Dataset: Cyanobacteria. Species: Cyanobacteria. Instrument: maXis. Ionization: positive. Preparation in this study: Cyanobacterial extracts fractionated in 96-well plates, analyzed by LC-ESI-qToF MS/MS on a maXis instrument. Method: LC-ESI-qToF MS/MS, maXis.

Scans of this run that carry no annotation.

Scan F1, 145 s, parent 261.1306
261.1309 (100) 179.9610 (14) 215.9005 (11) 240.0402 (10) 162.9836 (9) 216.9370 (9) 216.1228 (9) 187.0614 (8) 124.9853 (8) 164.9689 (8) 201.1478 (7) 138.9992 (7) 181.0860 (7) 134.8539 (7)

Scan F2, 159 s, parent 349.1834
349.1836 (100) 136.9279 (5) 309.1680 (5) 306.8626 (5) 180.9439 (5) 188.8621 (5) 214.9918 (5) 288.9132 (5) 156.8852 (4) 300.1604 (4) 136.9745 (4) 153.0623 (4) 156.0959 (4) 230.8923 (4)

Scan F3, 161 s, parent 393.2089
393.2091 (100) 149.0222 (21) 150.0242 (9) 195.1213 (9) 167.0342 (8) 255.0913 (6) 390.2568 (6) 328.1555 (6) 188.9168 (6) 391.1577 (6) 152.9859 (5) 237.0675 (5) 292.0134 (5) 361.8635 (5)

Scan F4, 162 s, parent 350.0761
350.0762 (100) 290.0533 (9) 264.9374 (7) 332.0651 (7) 319.1976 (6) 232.9279 (6) 107.0825 (6) 230.8760 (6) 348.2842 (6) 274.1086 (6) 291.0640 (6) 240.0559 (6) 272.8875 (6) 305.1816 (6)

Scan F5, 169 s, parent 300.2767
300.2777 (100) 140.1415 (18) 219.0973 (17) 263.7326 (14) 162.9749 (10) 209.1484 (9) 238.0525 (8) 225.1210 (7) 257.2545 (7) 220.0991 (7) 162.9253 (7) 91.0557 (6) 171.1246 (6) 291.7690 (6)

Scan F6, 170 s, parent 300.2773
300.2778 (100) 140.1462 (6) 235.1659 (6) 259.1703 (5) 143.0907 (5) 215.1585 (5) 210.9839 (5) 219.0941 (5) 141.1476 (4) 259.1415 (4) 261.1896 (4) 135.0344 (4) 264.2300 (4) 252.1472 (4)

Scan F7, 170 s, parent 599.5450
599.5484 (100) 350.0738 (10) 140.1421 (8) 502.0438 (6) 473.1514 (5) 337.3702 (5) 395.1560 (5) 220.0998 (5) 393.1527 (5) 424.3105 (5) 275.0901 (5) 262.0298 (5) 534.6004 (5) 139.1096 (5)

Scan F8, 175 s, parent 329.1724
329.1720 (100) 271.1669 (16) 229.1162 (16) 327.1546 (13) 259.1670 (12) 281.0218 (12) 270.1261 (11) 275.0616 (11) 313.0615 (10) 136.1165 (10) 145.0703 (10) 258.0692 (10) 214.9250 (9) 252.0618 (9)

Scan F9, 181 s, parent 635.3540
329.1724 (100) 330.1725 (36) 327.1556 (15) 139.0768 (14) 232.0568 (11) 384.2183 (9) 510.1341 (9) 328.1524 (9) 633.3243 (9) 178.0962 (8) 279.8885 (8) 632.4161 (8) 281.1286 (7) 261.1091 (7)

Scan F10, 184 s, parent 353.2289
353.2298 (100) 351.2145 (62) 291.1652 (9) 291.0927 (8) 253.1372 (8) 151.0793 (8) 305.1064 (8) 247.1690 (7) 262.1487 (7) 154.0786 (7) 217.0865 (7) 315.1636 (7) 310.0087 (7) 333.2408 (7)

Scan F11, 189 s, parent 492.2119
492.2139 (100) 458.2076 (6) 489.2125 (6) 161.0938 (6) 278.2037 (5) 279.1799 (4) 490.2271 (4) 202.0502 (4) 413.1397 (4) 402.2036 (4) 234.9277 (4) 220.9481 (4) 239.1655 (3) 413.2838 (3)

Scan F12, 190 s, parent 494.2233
494.2227 (100) 492.2139 (83) 278.2082 (6) 149.0996 (5) 414.2651 (3) 459.2246 (3) 333.0814 (3) 165.0893 (3) 433.3006 (3) 280.0086 (3) 361.1264 (3) 465.8119 (3) 475.1898 (3) 289.0660 (2)

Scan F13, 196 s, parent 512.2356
512.2383 (100) 510.2229 (53) 278.2067 (42) 436.1522 (17) 279.2100 (11) 443.1937 (9) 509.2053 (9) 509.2458 (9) 310.0402 (8) 505.7828 (8) 207.0733 (7) 237.0373 (7) 253.1879 (7) 271.0984 (7)

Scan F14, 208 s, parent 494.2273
494.2286 (100) 492.2135 (3) 278.2054 (2) 491.7188 (1) 491.2293 (1) 454.2102 (1) 439.1061 (1) 190.1009 (1) 449.0881 (1) 448.4177 (1) 181.1211 (1) 192.0293 (1) 330.0888 (1) 341.1609 (1)

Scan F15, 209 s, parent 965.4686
494.2290 (100) 496.2209 (44) 495.2262 (20) 497.2314 (13) 625.0808 (7) 942.3298 (7) 328.8814 (7) 356.9218 (7) 363.0959 (6) 784.8035 (6) 542.0121 (6) 780.2048 (6) 452.9217 (6) 494.5524 (6)

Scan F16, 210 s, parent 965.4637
494.2272 (100) 496.2250 (43) 495.2297 (29) 493.2151 (7) 170.8591 (7) 497.2253 (7) 492.2111 (4) 494.1766 (4) 905.2907 (4) 145.0638 (3) 494.2980 (3) 755.1088 (3) 326.9023 (3) 518.0804 (3)

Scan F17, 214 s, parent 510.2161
510.2128 (100) 492.2111 (39) 494.2065 (22) 460.1862 (11) 508.1951 (9) 508.2598 (8) 214.0821 (8) 482.1889 (7) 260.0936 (7) 296.0661 (7) 338.0567 (7) 460.5122 (7) 192.1059 (6) 461.1841 (6)

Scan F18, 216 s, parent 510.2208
510.2204 (100) 492.2104 (36) 494.2092 (16) 460.1848 (12) 493.2157 (12) 508.1947 (9) 462.1933 (7) 495.2193 (6) 260.0883 (5) 295.0579 (5) 461.1893 (4) 480.1916 (4) 478.1957 (4) 231.0834 (4)

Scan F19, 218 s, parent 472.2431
312.0989 (100) 314.0969 (30) 313.1032 (18) 143.1433 (17) 183.0196 (13) 200.0453 (12) 454.2304 (11) 164.0683 (11) 220.0553 (9) 185.0179 (9) 218.0611 (8) 455.2292 (8) 438.2000 (7) 122.0588 (7)

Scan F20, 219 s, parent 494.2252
494.2264 (100) 492.2105 (49) 174.0475 (7) 236.0420 (6) 442.2118 (6) 491.2223 (5) 179.1500 (5) 264.1146 (5) 180.1442 (5) 224.1989 (5) 441.8117 (4) 164.0651 (4) 326.0031 (4) 273.1106 (4)

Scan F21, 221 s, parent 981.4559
494.2267 (100) 510.2245 (34) 492.2103 (28) 496.2262 (18) 497.2299 (10) 495.2287 (9) 512.2177 (8) 511.2224 (7) 493.2223 (7) 458.2063 (6) 460.1773 (5) 285.1440 (4) 513.2269 (4) 574.9839 (4)

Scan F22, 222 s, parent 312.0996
221.1506 (100) 137.0199 (45) 279.1626 (39) 222.1530 (27) 277.1792 (27) 261.1450 (21) 312.1002 (19) 310.1913 (18) 165.0549 (17) 202.0365 (15) 234.0896 (14) 150.9474 (14) 109.8997 (13) 155.0041 (12)

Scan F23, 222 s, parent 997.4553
510.2226 (100) 512.2199 (31) 511.2262 (26) 492.2124 (13) 336.0609 (11) 513.2236 (7) 337.0651 (6) 494.2102 (5) 460.1848 (5) 260.0900 (4) 338.0620 (4) 350.0763 (4) 295.0552 (4) 514.2272 (3)

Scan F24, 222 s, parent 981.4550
492.2125 (100) 494.2232 (87) 510.2219 (86) 512.2186 (33) 496.2269 (31) 493.2143 (29) 495.2250 (20) 511.2268 (13) 336.0612 (12) 295.0551 (11) 458.2123 (9) 231.0859 (7) 497.2266 (6) 456.2137 (6)

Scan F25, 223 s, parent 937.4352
450.2015 (100) 452.1997 (43) 451.2035 (24) 510.2210 (13) 453.2053 (10) 512.2170 (4) 464.2156 (4) 251.0279 (3) 336.0574 (3) 511.2234 (3) 466.2140 (3) 460.1809 (2) 492.2151 (2) 493.2165 (2)

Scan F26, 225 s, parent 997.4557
510.2230 (100) 512.2213 (25) 511.2261 (20) 492.2120 (8) 295.0573 (6) 336.0602 (6) 513.2245 (6) 260.0884 (5) 460.1878 (5) 338.0592 (2) 494.2122 (2) 297.0557 (2) 493.2159 (2) 231.0849 (2)

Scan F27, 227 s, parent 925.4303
437.1925 (100) 510.2210 (97) 512.2201 (32) 511.2250 (27) 438.1955 (25) 336.0605 (16) 513.2216 (12) 492.2083 (8) 460.1829 (6) 922.0134 (6) 260.0885 (5) 338.0572 (5) 337.0627 (4) 493.2130 (4)

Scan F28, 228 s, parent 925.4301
437.1920 (100) 510.2205 (90) 512.2198 (43) 438.1964 (27) 511.2242 (24) 336.0584 (10) 513.2216 (9) 492.2099 (8) 295.0538 (7) 439.2014 (5) 922.0137 (5) 260.0973 (4) 460.1868 (4) 337.0641 (3)

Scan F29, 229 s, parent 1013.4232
526.1940 (100) 528.1920 (67) 527.2003 (26) 529.2014 (17) 510.2173 (14) 524.1925 (13) 532.2060 (11) 310.0121 (10) 472.2025 (10) 352.0395 (10) 522.2288 (10) 542.1743 (9) 508.1797 (9) 1013.4211 (9)

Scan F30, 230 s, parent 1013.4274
526.1942 (100) 528.1944 (58) 524.1907 (24) 542.1801 (20) 527.2021 (19) 510.2222 (19) 311.0360 (17) 457.2342 (12) 530.1772 (12) 352.0315 (12) 431.8495 (12) 477.2351 (11) 509.1809 (11) 524.2537 (11)

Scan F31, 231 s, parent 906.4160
492.2132 (100) 437.1943 (62) 493.2162 (33) 495.2217 (28) 494.2128 (27) 438.1953 (26) 458.2121 (23) 456.2148 (22) 164.0668 (12) 459.2140 (11) 457.2232 (10) 489.2398 (9) 314.0941 (9) 193.1533 (8)

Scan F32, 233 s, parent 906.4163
437.1924 (100) 492.2109 (97) 494.2219 (38) 493.2120 (26) 495.2317 (25) 438.1916 (16) 456.2057 (11) 496.2216 (10) 416.1669 (9) 220.0483 (8) 327.0428 (8) 201.0491 (7) 207.1106 (7) 253.1816 (7)

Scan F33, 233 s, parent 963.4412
492.2118 (100) 494.2197 (59) 493.2193 (36) 478.2291 (32) 496.2197 (14) 495.2262 (13) 480.2284 (9) 497.2312 (9) 510.2181 (8) 481.2159 (7) 479.2418 (5) 495.8988 (4) 312.1149 (4) 295.0540 (4)

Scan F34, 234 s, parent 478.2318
478.2336 (100) 255.0946 (4) 392.0322 (4) 457.1491 (3) 401.0045 (3) 418.6509 (3) 469.2323 (3) 408.6650 (3) 398.7837 (3) 463.8373 (3) 140.0806 (3) 341.0536 (3) 365.1840 (3) 405.2042 (3)

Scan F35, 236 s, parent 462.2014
462.2021 (100) 414.2000 (2) 131.0515 (2) 137.0818 (2) 153.0920 (2) 188.0672 (2) 361.2623 (2) 425.7382 (2) 337.1032 (2) 137.0213 (2) 446.2046 (2) 398.8556 (2) 300.1896 (2) 319.0409 (2)

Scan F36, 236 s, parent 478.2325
478.2303 (100) 443.4998 (9) 242.0890 (8) 359.0753 (8) 376.2354 (8) 234.1838 (7) 225.1150 (7) 258.0852 (6) 426.1284 (6) 303.7992 (6) 343.0268 (6) 434.2106 (5) 201.0886 (5) 279.1299 (5)

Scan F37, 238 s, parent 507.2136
336.0613 (100) 492.2104 (17) 462.1994 (11) 460.1858 (10) 308.0628 (7) 337.0688 (6) 350.0750 (5) 478.1958 (5) 233.1189 (4) 306.0533 (4) 221.1550 (4) 436.1161 (4) 438.2021 (4) 143.1405 (4)

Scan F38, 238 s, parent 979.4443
510.2233 (100) 492.2121 (54) 494.2226 (50) 336.0601 (25) 495.2229 (25) 512.2224 (20) 511.2322 (20) 314.0974 (19) 493.2129 (18) 492.2591 (18) 488.2370 (16) 312.0999 (15) 496.2306 (14) 336.1208 (14)

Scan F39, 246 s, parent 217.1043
217.1055 (100) 139.0571 (12) 215.0933 (12) 157.0715 (8) 201.0972 (8) 97.0128 (7) 112.0444 (7) 185.0120 (7) 120.0315 (7) 174.0111 (7) 160.0616 (7) 131.0630 (7) 179.0048 (7) 172.0894 (7)

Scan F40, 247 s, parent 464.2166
464.2179 (100) 414.8322 (2) 166.0880 (2) 405.2047 (2) 233.1191 (2) 461.0815 (2) 80.0511 (2) 165.1212 (2) 214.9221 (2) 325.1489 (2) 386.3200 (2) 158.9638 (2) 282.8899 (2) 212.0780 (2)

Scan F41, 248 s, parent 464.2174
464.2181 (100) 462.2333 (6) 246.0878 (3) 461.2557 (2) 329.1501 (2) 402.6641 (2) 405.6690 (2) 453.8529 (2) 355.0547 (2) 232.0807 (2) 393.2231 (2) 149.0265 (2) 263.1388 (2) 143.9512 (2)

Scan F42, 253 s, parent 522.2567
522.2556 (100) 520.2434 (45) 192.1032 (6) 489.2333 (5) 424.1660 (4) 505.2362 (4) 466.5154 (4) 199.1147 (4) 408.9061 (4) 475.2306 (4) 164.1071 (4) 354.8969 (4) 294.1086 (4) 166.0851 (4)

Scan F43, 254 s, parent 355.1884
355.1868 (100) 353.2282 (87) 140.1584 (8) 156.0189 (7) 312.1674 (7) 321.2236 (7) 340.3079 (6) 258.9393 (6) 339.3467 (6) 294.1191 (6) 220.9309 (6) 131.0878 (6) 275.0217 (5) 342.0357 (5)

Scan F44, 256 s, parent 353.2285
353.2282 (100) 351.2191 (10) 294.1604 (7) 342.8863 (7) 351.2770 (7) 272.8968 (7) 212.1501 (6) 283.0770 (6) 276.9392 (6) 277.1819 (6) 191.0730 (6) 295.1669 (6) 273.9170 (5) 275.1677 (5)

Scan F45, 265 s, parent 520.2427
520.2425 (100) 504.2543 (1) 461.2163 (1) 510.7850 (1) 269.1255 (1) 289.0923 (1) 498.4992 (1) 510.7445 (1) 518.1386 (1) 452.2555 (1) 424.1947 (1) 474.2374 (1) 413.4825 (1) 490.2394 (1)

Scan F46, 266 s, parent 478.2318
478.2315 (100) 476.2198 (25) 324.0984 (4) 205.1602 (3) 281.1617 (2) 167.0340 (2) 432.2178 (2) 134.0646 (2) 448.1851 (2) 187.1484 (2) 325.1055 (2) 412.2416 (2) 239.1621 (2) 230.0538 (2)

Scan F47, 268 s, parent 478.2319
478.2333 (100) 476.2195 (13) 324.0979 (3) 448.2271 (2) 264.0745 (2) 267.0696 (2) 167.0872 (2) 205.1560 (2) 475.7563 (2) 212.0876 (2) 145.0638 (2) 225.0283 (2) 459.2735 (2) 244.0624 (2)

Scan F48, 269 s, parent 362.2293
362.2302 (100) 328.6567 (7) 211.1511 (7) 256.9286 (7) 192.9427 (7) 158.9660 (6) 282.8954 (6) 297.2263 (6) 347.1152 (6) 226.9609 (6) 321.1341 (6) 329.2523 (6) 345.2748 (6) 275.1205 (6)

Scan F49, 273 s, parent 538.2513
536.2278 (100) 538.2446 (87) 522.2388 (18) 520.2457 (14) 379.1126 (10) 477.8463 (10) 494.2019 (10) 232.1656 (10) 288.1356 (9) 366.0994 (9) 506.2233 (9) 429.0498 (9) 490.2212 (9) 498.4796 (9)

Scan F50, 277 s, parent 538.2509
538.2495 (100) 536.2316 (92) 520.2393 (20) 364.0945 (13) 521.2520 (9) 479.2309 (8) 441.3016 (7) 494.1928 (7) 365.0971 (7) 366.0923 (7) 536.1422 (7) 272.0899 (6) 378.1080 (6) 490.2220 (6)

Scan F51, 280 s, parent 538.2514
538.2516 (100) 536.2346 (76) 364.0922 (11) 520.2433 (11) 272.0886 (8) 522.2449 (5) 366.0893 (5) 478.2444 (4) 494.1920 (4) 498.5003 (4) 488.2161 (4) 192.1000 (4) 208.0954 (4) 226.9492 (3)

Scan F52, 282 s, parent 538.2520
538.2525 (100) 536.2302 (32) 520.2504 (10) 364.0876 (7) 488.2216 (5) 288.1219 (5) 522.2383 (5) 365.0932 (5) 357.0763 (5) 272.0900 (4) 376.0902 (4) 494.2005 (4) 476.2115 (4) 192.0993 (3)

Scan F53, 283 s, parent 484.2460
246.0879 (100) 484.2448 (86) 222.1626 (75) 467.2436 (59) 481.2369 (45) 248.0860 (42) 215.0420 (38) 210.1121 (37) 221.1528 (33) 482.2308 (31) 469.2353 (28) 179.0678 (28) 247.0906 (27) 161.0574 (23)

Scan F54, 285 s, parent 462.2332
462.2351 (100) 460.2201 (86) 428.2205 (14) 290.0531 (13) 430.2039 (9) 262.0586 (9) 439.2140 (8) 324.0408 (8) 427.3123 (8) 133.0871 (8) 385.1472 (8) 377.9359 (8) 203.0520 (7) 280.1549 (7)

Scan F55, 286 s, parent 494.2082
494.2126 (100) 492.2128 (68) 478.2344 (35) 466.2211 (32) 338.1144 (31) 480.2490 (25) 354.1105 (22) 210.0654 (19) 378.1097 (18) 420.1591 (16) 143.1430 (15) 481.2430 (15) 111.1298 (14) 308.0595 (14)

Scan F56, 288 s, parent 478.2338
478.2346 (100) 476.2169 (2) 460.2208 (1) 461.2289 (1) 475.7122 (1) 263.0632 (1) 166.0026 (1) 475.2225 (1) 458.2400 (1)

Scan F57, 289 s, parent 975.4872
520.2424 (100) 478.2316 (59) 522.2442 (33) 521.2456 (26) 480.2314 (18) 479.2365 (17) 523.2482 (14) 518.2297 (12) 524.2488 (8) 481.2330 (8) 519.2309 (5) 484.2505 (4) 456.2514 (3) 253.1782 (3)

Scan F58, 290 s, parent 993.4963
478.2333 (100) 538.2524 (93) 540.2020 (73) 539.2561 (48) 540.2515 (41) 480.2340 (37) 536.2386 (36) 438.1711 (30) 494.1968 (24) 479.2358 (19) 541.2064 (19) 364.0915 (17) 541.2585 (16) 537.2427 (16)

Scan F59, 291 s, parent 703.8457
475.2250 (100) 476.2247 (80) 475.7275 (63) 476.7248 (40) 424.2245 (27) 477.2227 (23) 494.1988 (20) 438.1708 (18) 456.2513 (15) 477.7255 (11) 294.1764 (11) 165.0524 (10) 703.8513 (10) 425.2278 (9)

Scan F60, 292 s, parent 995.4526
478.2325 (100) 540.2036 (87) 538.2520 (85) 438.1714 (50) 542.2017 (43) 494.1992 (42) 536.2396 (35) 480.2299 (30) 479.2369 (27) 541.2057 (25) 432.1978 (22) 440.1693 (18) 539.2582 (14) 537.2462 (12)
